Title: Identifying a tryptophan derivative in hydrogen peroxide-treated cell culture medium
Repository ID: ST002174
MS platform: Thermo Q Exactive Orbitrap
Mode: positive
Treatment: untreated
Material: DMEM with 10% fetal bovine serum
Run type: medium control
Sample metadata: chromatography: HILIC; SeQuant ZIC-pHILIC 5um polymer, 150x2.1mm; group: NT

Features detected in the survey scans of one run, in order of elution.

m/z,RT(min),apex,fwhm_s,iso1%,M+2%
128.0819,2.41,9.4e4,7,-,-
166.0972,2.41,8.9e4,7,-,-
138.0661,2.41,8.9e4,5,-,-
164.0928,2.41,8.6e4,5,-,-
127.0866,2.41,8.1e4,10,-,-
85.0766,2.41,7.5e4,123,-,-
167.0925,2.41,7.2e4,7,-,-
117.0661,2.41,7.2e4,7,-,-
109.0763,2.41,7.1e4,25,-,-
108.0560,2.41,6.9e4,7,-,-
139.0977,2.41,6.0e4,5,-,-
190.1068,2.41,5.9e4,139,-,-
212.1519,2.41,5.6e4,13,-,-
175.0975,2.41,5.5e4,5,-,-
141.0770,2.41,5.5e4,5,-,-
165.0768,2.41,5.3e4,5,-,-
181.1078,2.41,4.9e4,5,-,-
162.9841,2.41,4.9e4,126,-,-
170.0921,2.41,4.8e4,7,-,-
134.0712,2.41,4.8e4,7,-,-
138.1025,2.41,4.7e4,5,-,-
148.0867,2.41,4.6e4,8,-,-
115.0868,2.41,4.5e4,8,-,-
156.0764,2.41,4.4e4,5,-,-
202.1081,2.41,3.8e4,5,-,-
99.0669,2.41,3.7e4,5,-,-
168.0686,2.41,3.7e4,9,-,-
191.0915,2.41,3.6e4,7,-,-
161.0820,2.41,3.6e4,7,-,-
153.0767,2.41,3.5e4,5,-,-
150.1022,2.41,3.4e4,7,-,-
126.1026,2.41,3.3e4,5,-,-
205.1080,2.41,3.3e4,8,-,-
165.1132,2.41,3.3e4,21,-,-
178.0971,2.41,3.2e4,7,-,-
96.0561,2.41,3.1e4,5,-,-
164.0816,2.41,3.1e4,5,-,-
195.0872,2.41,3.0e4,7,-,-
168.1129,2.41,3.0e4,5,-,-
135.0664,2.41,3.0e4,28,-,-
